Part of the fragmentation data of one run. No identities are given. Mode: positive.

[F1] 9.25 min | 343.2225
Top | 343.223
Mid | 95.080, 137.052, 145.073, 215.997, 231.139, 240.230, 248.028, 251.239, 252.239, 277.213, 282.274, 300.294, 341.130

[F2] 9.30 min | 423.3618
Top | 423.364
High | 177.163, 191.181, 203.181
Mid | 90.055, 95.083, 159.115, 175.148, 201.162, 202.168, 217.193, 227.178, 229.197, 363.305

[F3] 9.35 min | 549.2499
Top | 549.248
High | 184.073, 521.256
Mid | 104.106, 419.190, 421.235, 433.197, 433.230, 434.203, 447.219, 449.263, 461.194, 493.263, 494.256

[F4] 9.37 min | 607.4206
Top | 165.090, 431.388
High | 432.391
Mid | 166.093
Low | 97.102, 167.097, 431.331, 432.344, 607.413

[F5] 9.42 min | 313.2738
Top | 313.274
Mid | 83.084, 85.100, 95.084, 257.239
Low | 123.117, 153.121, 167.022, 175.118, 239.232, 247.046, 258.223, 288.186, 305.930

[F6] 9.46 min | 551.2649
Top | 551.265
Mid | 369.336, 423.251, 435.216, 463.210, 495.278, 523.274, 524.275
Low | 184.073, 370.339, 424.259, 441.367, 450.239, 549.256

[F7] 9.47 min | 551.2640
Top | 551.266
High | 523.271
Mid | 369.335, 393.202, 435.218, 436.226, 441.370, 463.208
Low | 106.051, 421.239, 423.256, 495.279, 524.270, 549.252

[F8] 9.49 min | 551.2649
Top | 551.266
Mid | 369.334, 393.201, 421.203, 423.253, 435.218, 436.220, 449.227, 449.305, 523.272, 524.268, 549.264
Low | 170.154, 340.319

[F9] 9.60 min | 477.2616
Top | 477.261
Mid | 137.059, 415.354
Low | 132.104, 139.077, 159.115, 258.075, 283.064, 369.343, 389.339, 424.915, 455.257, 457.305, 459.347

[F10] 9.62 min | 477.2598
Top | 477.261
Mid | 81.069, 137.057, 355.225, 415.357, 416.361
Low | 119.089, 123.040, 137.096, 202.093, 389.342, 441.343, 442.323, 459.333

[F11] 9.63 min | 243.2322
Top | 243.234
Mid | 101.061, 103.074, 107.082, 136.041, 153.123, 163.147, 185.155, 192.125, 199.225, 205.989, 229.212, 230.114
Low | 225.132

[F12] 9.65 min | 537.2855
Top | 537.284
High | 142.026, 509.294, 535.302
Mid | 184.070, 421.240, 422.245, 435.253, 436.262, 437.273, 438.283, 463.252, 521.251, 522.264

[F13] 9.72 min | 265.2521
Top | 265.250
High | 111.119, 247.245
Mid | 83.084, 95.082, 97.098, 107.067, 107.087, 121.105, 155.138, 177.163, 185.088, 193.194, 248.198

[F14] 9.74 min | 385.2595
Top | 385.263
High | 97.104, 133.106, 203.178, 237.095, 252.153, 253.138, 265.250
Mid | 157.157, 169.167, 183.033, 233.193, 241.003, 247.024

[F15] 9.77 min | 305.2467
Top | 305.249
High | 93.068, 177.164, 193.123, 287.240
Mid | 121.101, 129.069, 133.099, 135.116, 147.116, 161.130, 205.196, 207.137, 287.203

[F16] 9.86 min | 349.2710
Top | 349.271
Mid | 281.085, 347.254, 347.768
Low | 115.083, 155.088, 180.079, 185.128, 219.016, 265.050, 273.100, 327.094, 347.200, 347.306

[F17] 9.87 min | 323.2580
Top | 277.213, 323.253
High | 81.071, 119.084, 151.111, 154.134, 212.167, 249.221, 259.212, 263.234, 278.218, 281.248, 321.249, 321.710

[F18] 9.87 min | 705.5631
Top | 349.273
High | 345.238, 346.241, 350.276, 380.282, 701.945
Mid | 140.071, 321.247, 331.211, 347.153, 354.074, 381.311, 386.267, 414.232

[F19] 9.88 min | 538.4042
Top | 142.025
High | 397.381
Mid | 147.121, 192.105, 398.376, 497.272, 538.404
Low | 190.172, 229.198, 261.264, 359.265, 476.310, 498.283, 535.404

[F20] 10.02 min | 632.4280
Top | 216.062
High | 198.052
Mid | 120.091, 137.052, 142.026, 155.011, 223.060, 240.084, 267.116, 367.771, 613.609, 629.318, 630.400, 632.423

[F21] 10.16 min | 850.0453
Top | 808.001
High | 477.216, 675.987, 807.911
Mid | 93.068, 184.073, 227.040, 488.281, 507.264, 594.543, 635.823, 807.755, 809.006, 847.569

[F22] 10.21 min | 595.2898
Top | 593.275, 595.290
High | 137.062, 205.095, 389.339, 462.240, 505.214, 533.254, 592.262
Mid | 395.364, 445.208, 460.231, 461.217, 535.280

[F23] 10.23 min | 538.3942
Top | 142.025
High | 397.373, 535.274, 536.273, 538.389
Mid | 123.119, 143.029, 144.030, 237.074, 366.373, 398.378, 433.242, 462.240, 476.252

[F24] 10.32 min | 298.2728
Top | 239.238, 257.247
High | 258.249, 275.257
Mid | 82.072, 95.083, 97.100, 111.116, 125.137, 137.134, 240.242, 275.224, 276.269, 296.295

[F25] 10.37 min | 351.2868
Top | 349.274, 351.288
High | 179.141
Mid | 97.047, 123.082, 233.187, 293.204, 313.307, 331.268, 340.272, 348.108, 349.129, 349.232, 349.351

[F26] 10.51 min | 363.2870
Top | 363.287
Low | 76.098, 193.122, 213.111, 235.102, 236.085, 245.152, 263.203, 281.145, 339.218, 357.240, 361.148, 361.229, 361.267

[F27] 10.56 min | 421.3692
Top | 123.044, 421.366
High | 403.353
Mid | 124.046, 137.062, 151.073, 293.136, 319.267, 404.366, 414.319, 419.311, 419.349
Low | 137.094, 271.194

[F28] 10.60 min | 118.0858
Top | 118.086
Low | 103.958

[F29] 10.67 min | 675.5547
Top | 349.270
Mid | 149.135, 155.013, 182.997, 213.134, 321.343, 349.670, 350.274, 395.367, 498.375, 640.319, 659.394, 673.464, 673.500

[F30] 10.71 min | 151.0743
Top | 151.075
Mid | 123.061, 123.084, 126.972

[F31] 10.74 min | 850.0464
Top | 807.995
High | 563.966, 808.990, 850.046
Mid | 138.065, 249.010, 250.079, 278.120, 424.728, 543.967, 675.980, 846.455, 846.571, 847.572

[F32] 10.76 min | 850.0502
Top | 807.995
High | 808.997, 850.043
Mid | 131.029, 195.003, 234.190, 312.221, 351.948, 451.255, 563.959, 586.523, 628.948, 675.968, 848.550

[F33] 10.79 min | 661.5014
Top | 337.234, 661.500
High | 347.253
Mid | 123.116, 137.132, 316.256, 338.242, 339.240, 348.256, 431.311, 498.496, 504.478, 524.501, 659.469

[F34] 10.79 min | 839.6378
Top | 431.313
High | 432.317, 839.636
Mid | 410.329, 433.319
Low | 409.340, 576.507

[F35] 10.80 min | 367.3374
Top | 83.085, 154.124, 185.165, 202.109, 262.149, 333.131, 365.267
High | 115.094, 175.000, 213.163, 309.076, 322.203, 327.293, 365.139

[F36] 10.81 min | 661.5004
Top | 337.233, 661.500
High | 347.251
Mid | 91.059, 175.075, 312.286, 337.194, 338.239, 356.271, 480.472, 481.459, 524.501, 659.337, 659.502

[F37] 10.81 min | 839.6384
Top | 431.312
High | 432.315
Mid | 167.074, 187.109, 277.105, 409.338, 428.155, 433.315, 575.493, 576.512, 577.505, 691.245, 808.005, 839.642

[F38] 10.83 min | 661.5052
Top | 337.233, 661.506
High | 121.047, 165.092, 169.968, 216.062, 338.239, 347.274, 480.482, 506.495, 524.501, 525.496, 620.352, 659.501

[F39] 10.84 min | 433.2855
Top | 431.310, 433.284
High | 151.078, 188.108, 191.109, 216.137, 375.220, 377.219, 417.254
Mid | 187.084, 202.122, 328.126, 346.149, 431.355

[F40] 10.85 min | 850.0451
Top | 807.995
High | 675.991, 809.003, 847.605, 850.046
Mid | 195.002, 246.923, 320.921, 406.336, 406.986, 563.959, 568.997, 575.499, 846.565

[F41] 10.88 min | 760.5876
Top | 184.074
High | 760.581
Mid | 185.073
Low | 86.097, 125.002, 151.074, 175.979, 177.971, 337.291, 511.229, 605.554, 621.493, 713.483, 757.530

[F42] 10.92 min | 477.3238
Top | 177.054
High | 137.058, 145.026
Mid | 88.111, 121.062, 163.122, 178.057, 208.137, 291.228, 319.256, 389.164, 389.339, 390.350, 391.352

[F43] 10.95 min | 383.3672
Top | 383.370
High | 119.087, 133.101, 161.130, 163.150
Mid | 105.067, 113.961, 121.104, 123.078, 129.074, 148.121, 295.185, 310.687, 338.342

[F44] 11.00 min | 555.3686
Top | 197.080, 555.373
High | 87.045, 147.117, 175.151, 178.067, 198.083, 203.073, 237.111, 537.360
Mid | 95.087, 159.088, 195.105, 492.583

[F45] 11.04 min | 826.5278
Top | 126.021, 480.274
High | 337.248, 355.265, 564.536, 566.549
Mid | 184.070, 338.255, 356.262, 462.273, 463.255, 481.273, 498.288, 567.546

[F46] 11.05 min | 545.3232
Top | 545.323
Mid | 137.058, 165.089, 417.367
Low | 146.061, 156.076, 218.976, 219.144, 224.172, 257.182, 278.019, 349.244, 399.664, 499.311

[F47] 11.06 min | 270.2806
Top | 270.277
Mid | 97.100, 113.131, 125.133, 136.056, 141.090, 171.140, 205.020, 212.019, 215.020, 220.142, 223.193, 226.258, 227.263

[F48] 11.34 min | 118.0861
Top | 118.086
Mid | 94.943

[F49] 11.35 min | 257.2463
Top | 229.217, 257.245
High | 131.107, 247.224
Mid | 85.100, 89.062, 98.104, 123.114, 163.064, 173.154, 202.989, 230.219, 240.153, 248.228

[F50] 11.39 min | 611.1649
Top | 609.341
High | 121.102, 184.075, 203.178, 223.062, 285.007, 335.262, 355.064, 371.104, 608.467, 609.452
Mid | 271.170, 359.023, 372.105

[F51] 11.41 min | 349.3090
Top | 349.311
Mid | 81.070, 83.083, 101.059, 123.117, 125.132, 137.093, 152.114, 170.156, 177.161, 191.105, 244.226, 275.150, 347.135

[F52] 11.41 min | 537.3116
Top | 537.312
Mid | 142.028, 186.076, 282.279
Low | 138.100, 186.137, 264.269, 274.231, 281.301, 434.251, 449.236, 519.433, 533.344, 535.291

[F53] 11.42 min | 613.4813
Top | 613.481
High | 121.103, 335.253
Mid | 87.042, 123.117, 175.150, 184.074, 261.223, 355.295, 371.110, 595.465, 596.464, 610.348, 611.389

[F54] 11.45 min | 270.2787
Top | 270.281
Mid | 97.102, 186.146, 193.032, 239.112, 253.106

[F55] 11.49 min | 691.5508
Top | 355.262
High | 356.267, 373.279
Mid | 159.117, 239.182, 264.267, 265.271, 337.252, 355.221, 637.523, 638.526, 655.530, 656.522, 689.493

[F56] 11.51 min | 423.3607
Top | 423.364
High | 81.071, 119.084, 123.115, 175.148, 269.228
Mid | 107.085, 123.045, 133.099, 135.118, 163.152, 173.133, 203.178, 255.210

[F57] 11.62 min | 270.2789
Top | 270.282
Mid | 123.116, 267.082
Low | 214.075, 251.200

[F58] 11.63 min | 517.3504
Top | 517.348
Mid | 455.342, 515.296, 515.351
Low | 95.086, 196.079, 216.139, 309.166, 375.274, 476.240, 478.396, 489.352, 490.358, 491.253

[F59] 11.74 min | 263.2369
Top | 263.239
High | 123.113, 151.139
Mid | 81.071, 119.087, 121.101, 135.115, 161.135, 168.000, 180.143, 230.889, 244.030, 244.085, 245.221

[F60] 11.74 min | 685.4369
Top | 685.437
High | 508.505, 526.518
Mid | 216.061, 252.265, 270.281, 509.499
Low | 256.263, 284.293, 327.079, 509.370, 527.517, 683.424, 683.492

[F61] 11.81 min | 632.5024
Top | 632.503
High | 495.441, 616.474
Mid | 151.076, 202.122, 338.175, 350.175, 351.179, 366.200, 573.455, 616.389, 617.473
Low | 121.104, 353.190

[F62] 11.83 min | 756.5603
Top | 756.560
High | 184.072
Low | 264.275, 372.219, 410.324, 501.344, 502.326, 502.393, 526.790, 577.512, 594.518, 753.452, 753.585, 754.524

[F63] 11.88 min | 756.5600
Top | 184.073, 756.560
Low | 115.053, 117.090, 185.076, 215.143, 363.293, 389.257, 485.354, 584.107, 596.656, 623.539, 752.723, 753.511

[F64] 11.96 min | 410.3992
Top | 410.394
Mid | 85.097, 97.103, 123.083, 123.118, 171.848, 195.099, 202.090, 203.174, 263.961, 373.326, 392.386, 393.375, 394.394

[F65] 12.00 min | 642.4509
Top | 349.168, 472.283, 624.443, 642.451
High | 336.161, 347.253, 350.170, 364.189, 390.205, 404.222, 473.286, 609.417, 625.441, 640.625

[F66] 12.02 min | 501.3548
Top | 501.358
High | 375.288
Mid | 106.053, 124.052, 132.075, 177.127, 185.076, 193.088, 265.157, 299.274, 347.143, 467.232, 480.321, 498.427

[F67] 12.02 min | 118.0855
Top | 118.085
Mid | 94.942

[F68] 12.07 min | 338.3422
Top | 338.338
High | 209.078, 218.233, 321.320, 335.887, 336.193
Mid | 86.060, 153.095, 153.127, 163.147, 177.132, 265.256, 282.079, 299.153

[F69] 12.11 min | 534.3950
Top | 534.390
High | 294.112, 295.117, 322.146, 392.227
Mid | 123.084, 200.074, 207.087, 278.111, 280.132, 364.190, 378.206, 434.274, 448.283

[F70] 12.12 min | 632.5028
Top | 632.503
High | 616.471
Mid | 202.123, 338.174, 349.177, 366.206, 617.471
Low | 151.077, 323.150, 326.137, 350.177, 354.207, 615.472, 618.481

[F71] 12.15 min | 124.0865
Top | 124.089
Mid | 111.516, 121.635

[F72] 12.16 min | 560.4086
Top | 560.410
High | 308.129
Mid | 188.105, 294.111, 295.119, 322.145, 350.170, 364.190, 378.199, 392.230, 393.226, 502.336, 557.464, 558.445

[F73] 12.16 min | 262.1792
Top | 262.178
Mid | 119.085, 133.065, 162.085, 236.107, 260.230

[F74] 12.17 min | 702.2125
Top | 522.524, 540.533
High | 223.063, 225.044, 256.265, 266.284, 284.296, 285.007, 299.061, 355.068, 359.029, 371.099, 523.525, 541.538

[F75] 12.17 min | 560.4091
Top | 560.409
High | 308.130
Mid | 292.137, 294.112, 295.120, 322.140, 350.160, 378.209, 392.228, 407.236, 449.292, 502.333, 516.352, 546.381

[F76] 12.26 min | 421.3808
Top | 421.383
High | 109.100, 149.024, 153.052, 187.151
Mid | 85.099, 95.086, 97.097, 107.086, 149.132, 159.115, 231.207, 251.053, 419.348

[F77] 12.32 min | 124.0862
Top | 124.088
Mid | 116.928

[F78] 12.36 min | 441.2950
Top | 441.294
Mid | 81.068, 87.043, 133.099, 189.112, 205.151, 251.192, 315.142, 325.297, 350.127, 393.344, 423.360, 427.303, 439.192

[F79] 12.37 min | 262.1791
Top | 262.181
Mid | 147.073, 161.085, 189.088, 217.888, 228.893, 245.148

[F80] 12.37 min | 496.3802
Top | 216.138
High | 165.019, 201.115, 493.309, 494.318, 494.363
Mid | 80.025, 113.073, 155.014, 186.999, 308.142, 337.172, 373.729, 429.341

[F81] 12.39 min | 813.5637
Top | 184.073, 535.271, 813.568
High | 534.255, 536.275
Mid | 322.014, 391.308, 447.216, 461.228, 507.274, 754.578, 810.582, 811.045, 811.562

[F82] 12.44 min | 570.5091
Top | 570.512
High | 262.253, 280.261, 298.276, 552.500
Mid | 250.252, 272.264, 281.270, 299.271, 534.491, 537.007, 553.500, 568.412, 568.564

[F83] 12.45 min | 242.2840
Top | 242.281
Mid | 116.983, 152.811, 156.173, 195.137
Low | 165.124

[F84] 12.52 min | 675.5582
Top | 357.279
High | 283.264, 358.279, 535.471, 673.484
Mid | 87.044, 175.151, 215.142, 284.270, 299.255, 375.296, 672.459, 672.972, 673.967

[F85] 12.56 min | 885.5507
Top | 547.231, 607.258, 885.558
High | 474.205, 548.236, 606.245, 608.259, 883.593
Mid | 318.896, 354.952, 462.092, 579.259, 882.609, 883.524

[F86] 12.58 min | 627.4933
Top | 366.204, 616.471, 627.498
High | 145.060, 202.121, 237.221, 294.243, 295.244, 350.189, 522.450, 609.479, 617.486, 624.461, 625.468

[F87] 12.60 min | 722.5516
Top | 722.557
Mid | 184.072, 266.282, 282.273, 284.291, 285.302, 538.514, 539.526, 556.523, 557.534, 585.489, 685.435, 719.494
Low | 267.297

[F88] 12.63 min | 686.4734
Top | 164.007, 686.465
High | 120.965, 523.470, 545.454, 546.471
Mid | 99.082, 166.125, 356.272, 524.468, 643.435, 683.477, 683.638, 684.512

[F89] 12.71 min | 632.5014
Top | 632.502
High | 202.124, 616.470, 617.471
Mid | 151.074, 203.135, 322.148, 338.174, 349.182, 350.178, 366.206, 588.436, 629.506, 630.482

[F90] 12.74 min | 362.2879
Top | 106.064
Mid | 105.043, 106.131, 107.064, 118.066, 188.112, 209.150, 264.227, 298.927, 307.968, 320.708, 326.696, 326.729, 338.027

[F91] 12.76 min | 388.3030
Top | 106.064
Mid | 107.069, 121.100, 386.258, 388.306
Low | 77.039, 120.079, 137.057, 189.151, 219.022, 283.140, 363.810

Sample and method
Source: Mus musculus
Acquired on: maXis
Preparation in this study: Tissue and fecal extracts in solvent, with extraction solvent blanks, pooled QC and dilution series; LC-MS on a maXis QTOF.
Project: CalTech murine model autism study
